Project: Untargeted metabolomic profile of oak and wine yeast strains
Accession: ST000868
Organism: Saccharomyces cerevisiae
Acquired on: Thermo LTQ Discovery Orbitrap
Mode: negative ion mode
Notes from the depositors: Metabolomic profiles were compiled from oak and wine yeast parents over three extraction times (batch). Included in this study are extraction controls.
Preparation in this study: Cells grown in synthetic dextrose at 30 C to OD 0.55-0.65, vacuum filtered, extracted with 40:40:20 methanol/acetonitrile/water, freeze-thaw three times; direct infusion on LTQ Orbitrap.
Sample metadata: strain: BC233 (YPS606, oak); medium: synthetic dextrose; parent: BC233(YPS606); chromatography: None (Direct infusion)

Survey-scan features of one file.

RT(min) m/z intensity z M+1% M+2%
0.53 304.926 3.2e4 - - -
0.53 87.534 3.2e4 - - -
0.54 164.112 1.2e5 - - -
0.54 164.103 1.1e5 - - -
0.54 72.937 7.2e4 - - -
0.54 164.149 6.7e4 - - -
0.54 72.934 5.7e4 - - -
0.54 656.955 5.3e4 - - -
0.54 195.675 4.7e4 - - -
0.54 269.250 4.2e4 - - -
0.55 164.071 1.1e5 - - -
0.55 72.872 2.7e4 - - -
0.55 164.106 1.0e5 - - -
0.55 164.157 8.5e4 - - -
0.55 72.950 8.4e4 - - -
0.55 164.058 6.9e4 - - -
0.55 164.099 6.5e4 - - -
0.55 178.061 6.3e4 - - -
0.55 164.003 4.7e4 - - -
0.55 72.897 3.7e4 - - -
0.55 352.226 3.6e4 - - -
0.55 216.125 3.6e4 - - -
0.55 196.904 2.9e4 - - -
0.56 164.161 1.0e5 - - -
0.56 164.207 7.0e4 - - -
0.56 164.219 6.8e4 - - -
0.56 72.981 6.0e4 - - -
0.56 72.982 5.1e4 - - -
0.56 72.985 4.4e4 - - -
0.56 262.878 3.7e4 - - -
0.57 656.589 3.4e5 3 85 -
0.57 299.203 3.6e4 - - -
0.58 656.493 3.9e5 - - -
0.58 164.131 9.7e4 - - -
0.58 679.366 5.5e4 - - -
0.58 72.899 5.1e4 - - -
0.58 72.883 3.2e4 - - -
0.59 656.126 2.5e5 - - -
0.59 254.876 1.2e5 - - -
0.59 326.563 8.7e4 - - -
0.59 72.892 3.6e4 - - -
0.59 60.993 2.2e4 - - -
0.59 656.386 2.9e5 - - -
0.59 326.577 2.0e5 - - -
0.59 164.088 7.0e4 - - -
0.59 72.920 5.8e4 - - -
0.59 72.911 5.4e4 - - -
0.59 164.031 5.0e4 - - -
0.59 163.999 4.3e4 - - -
0.60 656.417 5.3e5 - - -
0.60 656.471 3.5e5 - - -
0.60 164.075 8.4e4 - - -
0.60 164.090 8.1e4 - - -
0.60 156.945 4.0e4 - - -
0.61 656.077 2.3e5 - - -
0.61 655.975 2.1e5 - - -
0.61 656.020 1.3e5 - - -
0.61 164.078 1.3e5 - - -
0.61 72.927 5.7e4 - - -
0.61 699.434 4.2e4 - - -
0.61 72.875 4.0e4 - - -
0.61 163.954 3.4e4 - - -
0.62 164.224 5.7e4 - - -
0.62 657.192 3.7e4 - - -
0.63 164.051 8.3e4 - - -
0.63 164.042 6.9e4 - - -
0.63 72.903 5.9e4 - - -
0.63 321.212 3.4e4 - - -
0.63 89.025 1.9e4 - - -
0.63 656.502 4.4e5 - - -
0.63 656.304 3.4e5 - - -
0.63 72.924 6.4e4 - - -
0.63 656.956 5.1e4 - - -
0.63 338.858 5.0e4 - - -
0.63 439.275 4.0e4 - - -
0.64 656.618 2.0e5 - - -
0.64 164.022 4.1e4 - - -
0.64 162.961 3.8e4 - - -
0.64 72.995 3.4e4 - - -
0.65 656.445 3.2e5 - - -
0.65 656.405 2.6e5 - - -
0.65 72.917 4.9e4 - - -
0.65 72.915 4.3e4 - - -
0.66 655.849 9.1e4 - - -
0.66 75.963 3.8e4 - - -
0.67 657.058 1.4e5 - - -
0.67 164.213 8.6e4 - - -
0.67 225.009 5.7e4 - - -
0.67 72.999 4.4e4 - - -
0.67 73.009 3.7e4 - - -
0.67 657.123 1.3e5 - - -
0.67 657.083 9.5e4 - - -
0.67 195.669 4.5e4 - - -
0.67 328.851 2.7e4 - - -
0.68 656.842 4.8e5 - - -
0.68 656.801 3.0e5 - - -
0.68 656.653 2.4e5 - - -
0.68 183.026 2.9e4 - - -
0.69 72.949 8.9e4 - - -
0.69 164.155 6.2e4 - - -
0.69 321.212 4.9e4 - - -
0.69 72.907 4.3e4 - - -
0.70 656.542 3.0e5 - - -
0.70 656.065 1.2e5 - - -
0.70 164.098 8.1e4 - - -
0.71 232.926 4.5e4 - - -
0.72 164.143 1.0e5 - - -
